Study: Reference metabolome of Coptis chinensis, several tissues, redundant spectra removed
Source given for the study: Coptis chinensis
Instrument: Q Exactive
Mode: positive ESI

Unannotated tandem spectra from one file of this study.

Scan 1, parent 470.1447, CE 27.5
308.0914: 100.0
470.1439: 22.5

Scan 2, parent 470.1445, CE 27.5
308.0916: 100.0
470.1438: 23.7

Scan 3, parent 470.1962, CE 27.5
320.0916: 20.2
370.1069: 6.6
384.1230: 9.3
396.1595: 4.7
398.1005: 9.8
412.1154: 10.8
426.1717: 6.9
442.2009: 5.5
454.1645: 6.5
470.1965: 100.0

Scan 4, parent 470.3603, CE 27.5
157.1030: 2.1
192.0631: 100.0
364.6554: 2.5
470.3610: 65.7

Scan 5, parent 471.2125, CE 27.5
58.0661: 100.0
70.0660: 7.3
99.0444: 3.6
116.0709: 8.3
147.0441: 11.3
163.0387: 4.4
311.0915: 12.7
324.1235: 7.7
356.1491: 58.9
471.2103: 7.3

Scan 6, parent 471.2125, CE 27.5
58.0661: 100.0
70.0660: 7.3
99.0444: 3.6
116.0709: 8.3
147.0441: 11.3
163.0387: 4.4
311.0915: 12.7
324.1235: 7.7
356.1491: 58.9
471.2103: 7.3

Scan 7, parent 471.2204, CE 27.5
58.0660: 10.1
165.0906: 5.6
309.0934: 2.9
319.0848: 12.8
320.0873: 11.6
333.0796: 18.4
334.1067: 22.7
335.1027: 20.3
336.1239: 6.2
471.2207: 100.0

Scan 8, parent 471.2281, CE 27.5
81.0707: 4.4
192.1022: 9.0
280.1333: 49.2
320.0938: 4.0
334.1089: 5.2
336.1231: 39.1
373.0898: 4.0
373.2346: 13.0
414.1578: 3.8
471.2251: 100.0

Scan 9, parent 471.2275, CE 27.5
176.0704: 9.4
224.0705: 4.9
226.0862: 5.8
296.1644: 67.9
320.0916: 7.5
321.0986: 11.2
334.1054: 4.9
336.1226: 29.6
414.1545: 2.9
471.2313: 100.0

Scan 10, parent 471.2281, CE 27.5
81.0707: 4.4
192.1022: 9.0
280.1333: 49.2
320.0938: 4.0
334.1089: 5.2
336.1231: 39.1
373.0898: 4.0
373.2346: 13.0
414.1578: 3.8
471.2251: 100.0

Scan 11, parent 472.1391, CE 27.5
414.0969: 6.6
429.1203: 7.6
442.0900: 3.5
457.1155: 70.5
472.1397: 100.0

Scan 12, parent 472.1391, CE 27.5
414.0969: 6.6
429.1203: 7.6
442.0900: 3.5
457.1155: 70.5
472.1397: 100.0

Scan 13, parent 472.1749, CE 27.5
319.0855: 4.1
320.0918: 13.9
334.1067: 12.5
348.1225: 10.7
399.1466: 3.1
428.1581: 5.2
442.0896: 3.2
456.1476: 27.8
457.1535: 18.3
472.1801: 100.0

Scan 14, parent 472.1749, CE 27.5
319.0855: 4.1
320.0918: 13.9
334.1067: 12.5
348.1225: 10.7
399.1466: 3.1
428.1581: 5.2
442.0896: 3.2
456.1476: 27.8
457.1535: 18.3
472.1801: 100.0

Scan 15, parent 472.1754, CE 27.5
330.0763: 4.6
355.1906: 8.1
358.0710: 36.2
359.0795: 4.0
373.0930: 6.2
386.0614: 7.1
386.1074: 5.3
414.0952: 24.6
440.1509: 4.2
472.1759: 100.0

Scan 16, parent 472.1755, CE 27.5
137.0593: 7.0
320.0915: 55.1
322.1062: 8.9
334.1080: 8.1
336.1233: 22.6
350.1024: 13.8
414.1357: 10.7
442.1332: 21.7
456.1487: 15.2
472.1810: 100.0

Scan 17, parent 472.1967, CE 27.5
147.0440: 6.0
175.0389: 17.9
194.0810: 5.7
207.0653: 20.2
295.0855: 7.8
295.1201: 100.0
310.1071: 69.8
310.1436: 38.1
454.1699: 5.7
472.2029: 51.3

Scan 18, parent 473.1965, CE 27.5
136.9311: 9.6
154.9416: 21.5
172.9523: 37.2
190.9627: 13.9
210.9679: 22.4
228.9783: 33.7
319.1941: 15.6
337.2048: 30.6
455.1867: 15.4
473.1982: 100.0

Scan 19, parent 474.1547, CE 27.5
279.0894: 16.5
294.1121: 41.2
307.0841: 5.2
308.0911: 15.9
323.1151: 52.6
430.1271: 9.3
444.1044: 7.7
458.1206: 16.3
459.1308: 8.1
474.1548: 100.0

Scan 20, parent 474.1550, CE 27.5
275.0942: 5.1
304.0964: 31.6
320.0901: 9.4
336.1229: 13.3
416.1151: 10.7
430.0914: 9.3
444.1088: 22.8
458.1302: 21.2
459.1326: 12.0
474.1588: 100.0

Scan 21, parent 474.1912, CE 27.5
292.0958: 3.2
318.0764: 4.7
320.0916: 100.0
474.1907: 47.3

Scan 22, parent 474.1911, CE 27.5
292.0963: 3.3
320.0916: 100.0
474.1910: 40.9

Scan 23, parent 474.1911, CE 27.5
292.0966: 3.3
320.0917: 100.0
474.1912: 39.2

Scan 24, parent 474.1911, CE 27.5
292.0960: 3.3
318.0758: 3.5
320.0918: 100.0
474.1910: 42.1

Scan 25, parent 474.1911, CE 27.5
292.0960: 3.3
318.0758: 3.5
320.0918: 100.0
474.1910: 42.1

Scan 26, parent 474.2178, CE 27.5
85.0291: 2.0
86.0971: 100.0
132.1020: 76.5

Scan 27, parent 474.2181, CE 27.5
86.0971: 100.0
132.1021: 72.0

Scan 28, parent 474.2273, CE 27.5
292.0976: 2.9
320.0916: 100.0
474.2276: 40.0

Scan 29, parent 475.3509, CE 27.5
154.9413: 6.6
172.9523: 16.8
190.9631: 5.0
196.0946: 100.0
210.9677: 6.1
228.9780: 10.4
229.1436: 14.1
230.1467: 8.9
339.2209: 2.9
475.3489: 89.6

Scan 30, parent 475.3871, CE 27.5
194.1153: 100.0
196.1697: 7.7

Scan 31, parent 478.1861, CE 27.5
58.0661: 45.0
137.0234: 72.5
192.1022: 5.0
265.0859: 3.6
297.1122: 10.2
373.1085: 4.0
401.1028: 12.6
418.1057: 8.0
433.1283: 18.2
478.1864: 100.0

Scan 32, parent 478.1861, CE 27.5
58.0661: 45.0
137.0234: 72.5
192.1022: 5.0
265.0859: 3.6
297.1122: 10.2
373.1085: 4.0
401.1028: 12.6
418.1057: 8.0
433.1283: 18.2
478.1864: 100.0

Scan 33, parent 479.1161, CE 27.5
84.0815: 1.1
126.8452: 0.5
164.1070: 0.6
245.0505: 0.6
395.1900: 1.2
479.1163: 100.0

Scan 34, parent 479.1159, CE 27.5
57.0109: 0.9
208.1006: 1.3
270.3295: 1.1
466.9517: 1.2
479.1160: 100.0

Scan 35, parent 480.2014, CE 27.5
218.0812: 30.6
320.0917: 11.6
321.0992: 26.8
322.1074: 16.5
336.1230: 100.0
337.1297: 19.3
338.1382: 33.4
352.1544: 16.1
450.1903: 11.2
480.1986: 57.0

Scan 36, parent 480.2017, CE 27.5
85.0289: 9.3
218.0809: 18.0
300.2401: 20.5
320.0925: 11.9
321.0996: 26.7
336.1227: 100.0
338.1382: 10.2
391.1047: 23.8
462.1534: 18.4
480.2062: 86.9

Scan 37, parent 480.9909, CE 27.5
65.0869: 2.5
87.0486: 2.5
114.1546: 2.5
123.8847: 2.5
248.8976: 3.6
250.8953: 10.1
250.9705: 27.9
268.9825: 100.0
269.0095: 4.4
356.3772: 2.5

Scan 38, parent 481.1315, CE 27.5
174.5661: 1.0
481.1315: 100.0

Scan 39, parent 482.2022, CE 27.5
85.0292: 4.1
103.0548: 2.4
109.0292: 4.8
120.0811: 100.0
131.0495: 3.6
141.0549: 2.9
166.0863: 44.7
482.1993: 2.9

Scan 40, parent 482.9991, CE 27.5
274.9757: 11.7
282.9992: 6.0
292.9851: 8.8
298.9772: 57.1
301.0103: 7.0
316.9878: 100.0
416.9889: 13.0
440.9890: 32.5
458.9996: 49.7
482.9984: 7.9

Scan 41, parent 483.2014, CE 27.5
99.0447: 23.1
190.0627: 35.2
205.0859: 95.3
321.1126: 11.1
323.1275: 14.2
339.1217: 16.9
354.1460: 76.1
367.1543: 9.5
385.1650: 15.8
483.2029: 100.0

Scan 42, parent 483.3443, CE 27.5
56.0168: 2.9
91.9191: 3.0
119.8466: 3.0
143.1708: 3.1
279.1577: 4.3
483.3386: 100.0

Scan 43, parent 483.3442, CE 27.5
86.0704: 0.9
114.0772: 0.9
194.1379: 0.9
483.3440: 100.0

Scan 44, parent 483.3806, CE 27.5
107.0863: 1.1
141.1296: 0.9
158.0877: 0.9
191.8111: 0.9
245.0382: 1.1
348.8053: 1.0
483.3815: 100.0

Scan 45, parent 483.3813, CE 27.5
55.0549: 0.9
57.0707: 0.9
93.0707: 1.0
97.1020: 1.6
125.0972: 1.4
164.8757: 0.9
464.8549: 0.9
483.3808: 100.0

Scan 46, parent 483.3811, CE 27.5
69.0708: 0.8
81.0709: 1.3
86.0969: 1.4
95.0861: 1.4
147.1172: 0.9
157.9244: 1.0
189.1641: 1.2
271.2804: 0.9
367.8777: 0.8
483.3810: 100.0

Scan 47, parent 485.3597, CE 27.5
177.0692: 4.7
214.8663: 4.4
338.6620: 5.7
435.2665: 5.1
461.4424: 4.8
485.3594: 100.0

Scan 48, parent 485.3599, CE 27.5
56.0055: 4.7
67.0122: 5.1
105.8827: 5.0
251.9868: 5.8
339.1503: 6.2
472.6786: 6.0
485.3600: 100.0

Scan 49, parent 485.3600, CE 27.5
52.9186: 1.3
206.7774: 1.6
271.2029: 1.7
444.2300: 1.9
485.3601: 100.0

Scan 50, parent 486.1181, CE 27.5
190.0501: 28.9
334.1063: 14.5
336.1229: 16.8
366.0975: 17.5
412.0807: 23.0
415.1053: 14.5
427.1142: 13.8
442.0923: 27.3
457.1165: 20.9
486.1171: 100.0

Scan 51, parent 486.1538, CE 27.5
306.0764: 9.6
319.0828: 12.0
320.0917: 14.8
333.0637: 9.5
334.0689: 10.3
334.1055: 19.8
336.1217: 11.5
442.1296: 8.5
456.1070: 22.2
486.1508: 100.0

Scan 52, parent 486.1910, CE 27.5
319.0836: 8.5
330.1106: 7.9
334.1073: 17.7
336.1214: 27.6
356.0913: 17.3
358.1075: 65.8
373.1296: 10.4
386.1022: 31.6
402.1336: 19.8
486.1873: 100.0

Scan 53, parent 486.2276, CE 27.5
55.0552: 4.0
83.0499: 39.6
176.0706: 10.6
239.1066: 4.2
292.0957: 7.5
320.0913: 14.3
321.0997: 27.7
336.1229: 100.0
362.1398: 5.6
486.2278: 63.7

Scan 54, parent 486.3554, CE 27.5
103.0052: 5.3
160.9580: 5.6
185.0989: 6.1
192.0630: 85.3
230.8074: 5.4
241.1831: 7.8
381.0897: 5.1
486.3542: 100.0

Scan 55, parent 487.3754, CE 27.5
57.3074: 1.0
71.4437: 1.0
82.8174: 1.2
83.5240: 1.0
264.6698: 1.2
280.9838: 1.3
487.3748: 100.0

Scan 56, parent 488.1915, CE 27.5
188.0711: 7.0
206.0807: 8.0
310.1071: 33.0
311.1150: 80.7
324.1231: 3.6
325.1262: 1.9
326.1014: 58.7
326.1385: 82.4
398.1578: 3.8
488.1951: 100.0

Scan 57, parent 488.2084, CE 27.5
294.1124: 11.2
307.0796: 6.1
308.0872: 9.9
320.0912: 4.7
322.1073: 13.8
323.1151: 33.0
338.1384: 100.0
444.1443: 5.1
458.1234: 5.2
472.1378: 7.9

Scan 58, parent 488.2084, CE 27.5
294.1124: 11.2
307.0796: 6.1
308.0872: 9.9
320.0912: 4.7
322.1073: 13.8
323.1151: 33.0
338.1384: 100.0
444.1443: 5.1
458.1234: 5.2
472.1378: 7.9

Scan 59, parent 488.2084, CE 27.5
294.1124: 11.2
307.0796: 6.1
308.0872: 9.9
320.0912: 4.7
322.1073: 13.8
323.1151: 33.0
338.1384: 100.0
444.1443: 5.1
458.1234: 5.2
472.1378: 7.9

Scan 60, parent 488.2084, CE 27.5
294.1124: 11.2
307.0796: 6.1
308.0872: 9.9
320.0912: 4.7
322.1073: 13.8
323.1151: 33.0
338.1384: 100.0
444.1443: 5.1
458.1234: 5.2
472.1378: 7.9

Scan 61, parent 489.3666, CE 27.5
67.0551: 3.8
69.0707: 10.5
83.0860: 3.7
97.0654: 3.9
109.1015: 3.5
135.1168: 9.7
136.1207: 3.7
210.1101: 100.0
243.1589: 51.1
244.1623: 46.4

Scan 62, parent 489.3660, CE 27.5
57.0708: 3.6
67.0553: 2.9
69.0705: 9.6
81.0706: 4.5
93.0703: 3.0
109.1013: 4.0
210.1100: 100.0
243.1587: 19.6
244.1620: 18.0
489.3622: 83.0

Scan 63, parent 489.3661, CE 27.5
61.0293: 4.5
67.0551: 4.3
71.0863: 4.6
81.0705: 4.0
85.0290: 4.4
95.0863: 2.7
97.0290: 2.1
210.1100: 100.0
327.2895: 4.6
489.3652: 95.0

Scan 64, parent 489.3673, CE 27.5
67.0549: 2.7
69.0708: 3.2
71.0865: 2.0
81.0704: 2.3
95.0860: 2.8
135.1174: 2.6
210.1101: 100.0
243.1592: 9.0
244.1623: 9.9
489.3653: 92.1

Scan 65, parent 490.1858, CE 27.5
189.0781: 10.2
190.0859: 3.4
215.0701: 7.1
257.1162: 5.8
318.0768: 9.5
320.0916: 52.4
321.0993: 4.8
334.1072: 6.4
336.1229: 46.1
490.1816: 100.0

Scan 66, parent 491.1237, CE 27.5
187.0626: 3.9
277.0741: 3.4
290.0818: 2.2
305.0679: 18.0
318.0757: 10.9
320.0908: 2.4
334.1068: 3.0
335.1110: 2.2
463.1288: 5.1
491.1237: 100.0

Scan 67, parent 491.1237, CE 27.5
187.0626: 3.9
277.0741: 3.4
290.0818: 2.2
305.0679: 18.0
318.0757: 10.9
320.0908: 2.4
334.1068: 3.0
335.1110: 2.2
463.1288: 5.1
491.1237: 100.0

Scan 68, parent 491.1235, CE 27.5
174.0553: 2.5
187.0630: 2.9
305.0679: 18.2
318.0760: 11.9
320.0917: 4.0
321.0945: 4.2
447.2017: 3.5
463.1286: 2.6
473.1793: 3.7
491.1243: 100.0

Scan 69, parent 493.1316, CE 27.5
86.0969: 1.1
127.0624: 0.7
177.2110: 0.8
219.0184: 0.7
237.0287: 0.7
239.0385: 0.7
289.0783: 0.8
337.0818: 0.8
414.2284: 0.8
493.1321: 100.0

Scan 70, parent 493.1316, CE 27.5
86.0969: 1.1
127.0624: 0.7
177.2110: 0.8
219.0184: 0.7
237.0287: 0.7
239.0385: 0.7
289.0783: 0.8
337.0818: 0.8
414.2284: 0.8
493.1321: 100.0

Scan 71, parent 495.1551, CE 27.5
85.0291: 4.0
201.0607: 33.7
213.0608: 26.4
219.0716: 10.5
221.0509: 7.9
231.0715: 14.4
243.0715: 16.1
303.0923: 100.0
321.1033: 31.7
495.1588: 9.5

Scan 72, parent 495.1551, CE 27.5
85.0291: 4.0
201.0607: 33.7
213.0608: 26.4
219.0716: 10.5
221.0509: 7.9
231.0715: 14.4
243.0715: 16.1
303.0923: 100.0
321.1033: 31.7
495.1588: 9.5

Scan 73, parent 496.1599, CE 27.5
91.0548: 10.2
119.0495: 14.2
149.0598: 100.0
217.0495: 8.9
320.0906: 6.9
338.1057: 10.3
339.1098: 5.6
366.0963: 6.5
408.1072: 67.1
496.1599: 21.1

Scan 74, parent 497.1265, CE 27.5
161.0311: 1.6
172.0449: 2.0
173.0401: 2.1
185.0298: 3.0
215.0517: 24.6
227.0512: 6.0
239.0511: 1.8
245.0513: 3.2
317.0833: 2.9
497.1270: 100.0

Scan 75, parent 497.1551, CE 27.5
293.0923: 2.4
294.1000: 2.4
321.0871: 6.0
322.0948: 100.0
497.1556: 41.6

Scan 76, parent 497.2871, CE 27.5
81.0704: 0.9
99.0447: 1.0
214.2709: 0.9
239.8883: 0.9
497.2869: 100.0

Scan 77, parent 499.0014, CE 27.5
173.0294: 2.0
185.0303: 2.4
217.0198: 2.9
217.0568: 2.0
245.0505: 3.0
268.9822: 100.0
439.1289: 5.8

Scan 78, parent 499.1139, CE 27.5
143.0187: 19.0
155.0190: 25.7
173.0294: 35.1
185.0293: 41.8
199.0454: 34.4
217.0193: 62.5
245.0504: 100.0
301.0761: 24.3
319.0852: 23.7
499.1115: 87.4

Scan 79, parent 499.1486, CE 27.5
292.0955: 3.3
320.0914: 100.0
334.1064: 2.0
335.1104: 2.9
499.1530: 5.3

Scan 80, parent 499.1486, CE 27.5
292.0955: 3.3
320.0914: 100.0
334.1064: 2.0
335.1104: 2.9
499.1530: 5.3

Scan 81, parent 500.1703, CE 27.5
308.0549: 18.6
323.0786: 48.2
338.1021: 27.7
455.1364: 4.2
467.1358: 9.8
468.1445: 9.1
470.1605: 6.5
482.1591: 5.3
485.1471: 14.9
500.1678: 100.0

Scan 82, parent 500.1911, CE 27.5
294.1126: 12.5
308.0916: 16.3
319.0834: 4.1
320.0914: 11.6
322.1073: 14.9
323.1150: 44.2
334.1077: 4.8
338.1387: 100.0
500.1954: 57.5

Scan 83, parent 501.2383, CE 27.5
58.0661: 100.0
296.1040: 4.4
309.1122: 7.7
319.0836: 5.3
321.0964: 2.9
334.1080: 9.3
336.1246: 2.8
353.1611: 4.7
470.2204: 27.5
501.2394: 47.7

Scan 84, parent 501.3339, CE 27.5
52.9459: 64.0
236.7827: 72.0
289.3241: 84.0
310.1972: 77.3
430.1201: 100.0
497.1832: 94.6

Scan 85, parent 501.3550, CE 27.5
178.0479: 6.5
198.2003: 6.7
368.1176: 7.4
388.3488: 7.7
501.3543: 100.0

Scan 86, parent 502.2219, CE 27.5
195.0034: 2.6
399.1470: 4.3
402.1328: 6.2
416.1481: 5.1
430.1272: 9.9
444.1375: 12.8
458.1982: 5.7
472.1753: 3.4
486.1909: 16.7
502.2221: 100.0

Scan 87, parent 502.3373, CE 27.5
81.0706: 4.8
133.1014: 4.5
147.1167: 4.4
229.1950: 11.2
287.2367: 17.1
308.1273: 13.8
322.1075: 7.8
336.1230: 24.1
337.1305: 30.5
352.1541: 100.0

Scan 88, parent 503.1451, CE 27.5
307.0470: 4.2
308.0507: 11.3
322.0718: 6.1
323.0721: 12.8
341.0849: 5.4
409.1186: 5.5
425.1141: 7.0
427.1298: 10.7
443.1238: 26.1
503.1440: 100.0

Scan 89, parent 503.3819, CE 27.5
69.0496: 1.7
81.0703: 2.5
121.1015: 1.9
194.1834: 2.0
196.0941: 30.3
224.1255: 50.4
257.1739: 2.3
258.1781: 2.3
486.3449: 2.5
503.3812: 100.0

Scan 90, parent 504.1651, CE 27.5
302.0806: 6.8
319.0839: 11.7
320.0916: 78.5
324.0863: 16.5
334.1069: 61.2
472.1411: 8.9
474.1163: 32.8
488.1271: 6.8
489.1406: 8.4
504.1591: 100.0

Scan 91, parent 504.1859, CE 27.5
149.0596: 7.5
188.0707: 35.1
189.0784: 17.9
190.0846: 7.3
206.0814: 14.5
206.1175: 42.9
324.1222: 14.2
342.1300: 87.0
342.1687: 22.5
504.1804: 100.0

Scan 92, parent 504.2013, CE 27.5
292.0974: 2.2
320.0916: 100.0
321.0992: 2.3
336.1230: 9.7
504.2029: 35.3

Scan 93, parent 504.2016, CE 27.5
292.0974: 3.3
320.0917: 100.0
336.1231: 3.1
504.2020: 39.8

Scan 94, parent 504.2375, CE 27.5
58.0661: 50.5
131.0493: 26.1
137.0597: 10.4
277.0855: 20.9
294.0887: 17.1
309.1123: 50.1
320.0901: 10.0
322.1010: 5.9
459.1809: 7.1
504.2388: 100.0

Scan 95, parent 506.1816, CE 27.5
58.0661: 32.6
137.0235: 100.0
237.0912: 3.3
265.0857: 23.5
282.0891: 6.9
293.0810: 3.2
297.1119: 24.8
342.1700: 11.8
461.1220: 6.7
506.1813: 71.2

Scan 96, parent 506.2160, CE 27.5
58.0661: 33.5
236.0828: 12.2
251.1069: 15.6
279.1015: 26.5
292.0732: 26.7
307.0966: 10.1
320.0922: 10.8
446.1378: 11.0
461.1596: 13.1
506.2192: 100.0

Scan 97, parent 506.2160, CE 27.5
58.0661: 33.5
236.0828: 12.2
251.1069: 15.6
279.1015: 26.5
292.0732: 26.7
307.0966: 10.1
320.0922: 10.8
446.1378: 11.0
461.1596: 13.1
506.2192: 100.0

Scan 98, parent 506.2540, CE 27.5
308.1273: 14.3
320.0917: 49.1
321.0980: 4.4
322.1072: 7.1
334.1061: 5.1
336.1229: 87.8
337.1307: 36.0
338.1400: 3.7
352.1540: 100.0
506.2576: 95.0

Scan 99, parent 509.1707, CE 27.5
335.1137: 4.0
336.1223: 2.3
337.1255: 5.4
350.1046: 3.4
435.1339: 72.3
449.1527: 5.3
450.1593: 17.5
465.1451: 11.8
509.1713: 100.0

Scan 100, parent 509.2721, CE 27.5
69.0709: 1.3
81.0706: 1.9
83.0862: 1.6
91.0545: 1.1
93.0702: 1.6
95.0859: 2.5
107.0860: 1.8
119.0855: 1.3
135.1167: 1.5
509.2715: 100.0

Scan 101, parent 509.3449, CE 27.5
67.0552: 0.9
69.0706: 0.8
81.0706: 0.8
83.0864: 1.0
95.0862: 1.2
109.1017: 1.1
447.1092: 0.6
453.7014: 0.7
509.3447: 100.0

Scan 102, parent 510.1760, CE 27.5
164.0694: 3.7
178.0858: 4.8
292.0966: 14.5
304.0950: 3.8
306.0773: 5.5
320.0917: 18.6
321.0996: 38.2
322.1069: 6.2
336.1230: 100.0
510.1709: 41.4

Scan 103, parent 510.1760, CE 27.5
164.0694: 3.7
178.0858: 4.8
292.0966: 14.5
304.0950: 3.8
306.0773: 5.5
320.0917: 18.6
321.0996: 38.2
322.1069: 6.2
336.1230: 100.0
510.1709: 41.4

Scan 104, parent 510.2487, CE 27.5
149.0598: 22.4
176.0706: 43.2
177.0783: 12.3
192.0654: 55.1
192.1021: 15.1
194.0813: 12.9
215.1066: 17.2
245.1169: 38.8
271.1690: 9.8
510.2458: 100.0

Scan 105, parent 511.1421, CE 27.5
61.0808: 0.7
178.0495: 1.3
204.0168: 0.9
511.1432: 100.0

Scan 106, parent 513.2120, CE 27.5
145.0648: 40.9
181.0857: 38.2
217.0500: 31.7
231.0650: 100.0
235.1331: 30.7
249.0748: 35.8
261.0760: 23.2
315.1223: 26.5
334.1078: 26.1
335.1101: 21.7

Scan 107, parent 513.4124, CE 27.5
73.5219: 1.2
79.9520: 1.0
195.4385: 1.4
513.4125: 100.0

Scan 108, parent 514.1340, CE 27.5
296.0919: 2.2
324.0862: 23.4
350.0668: 2.8
352.0811: 100.0
514.1339: 11.5

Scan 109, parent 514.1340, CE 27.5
296.0919: 2.2
324.0862: 23.4
350.0668: 2.8
352.0811: 100.0
514.1339: 11.5

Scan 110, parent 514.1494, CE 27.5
292.0964: 4.0
320.0916: 100.0
514.1487: 3.4

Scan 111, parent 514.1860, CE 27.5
290.0810: 8.1
304.0610: 8.7
318.0761: 11.0
319.0838: 57.6
320.0884: 7.6
334.1072: 100.0
335.1104: 14.2
336.1225: 3.9
498.1570: 2.3
514.1863: 51.4

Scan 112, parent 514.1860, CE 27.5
290.0810: 8.1
304.0610: 8.7
318.0761: 11.0
319.0838: 57.6
320.0884: 7.6
334.1072: 100.0
335.1104: 14.2
336.1225: 3.9
498.1570: 2.3
514.1863: 51.4

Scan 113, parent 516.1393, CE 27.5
290.0808: 13.0
302.0805: 4.2
304.0603: 14.1
318.0758: 17.8
319.0837: 67.2
320.0910: 6.6
321.0993: 10.0
334.1071: 100.0
336.1227: 38.5
516.1391: 45.2

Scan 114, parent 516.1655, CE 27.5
278.0812: 77.0
304.0972: 5.9
306.0760: 100.0
307.0840: 12.0
336.1227: 16.1
339.0733: 9.7
354.0980: 26.2
472.1761: 5.2
486.1511: 5.7
501.1795: 5.5

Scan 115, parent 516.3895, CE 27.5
58.0661: 6.7
60.0817: 18.2
81.0705: 4.3
100.0763: 5.3
118.0866: 35.8
252.1441: 100.0
270.2077: 5.7
271.2099: 6.4
498.3788: 12.3
516.3849: 69.6

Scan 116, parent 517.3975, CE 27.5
135.1172: 1.7
238.1411: 81.6
517.3983: 100.0

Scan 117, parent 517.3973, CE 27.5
104.1074: 18.2
105.1111: 4.2
132.1020: 1.7
210.1101: 71.2
238.1412: 9.3
517.3971: 100.0

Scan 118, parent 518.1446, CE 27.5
318.0775: 4.8
319.0838: 11.0
320.0917: 19.0
334.1072: 47.7
335.1147: 15.6
376.1184: 6.3
432.1078: 12.2
460.1024: 13.4
488.0968: 20.8
518.1437: 100.0
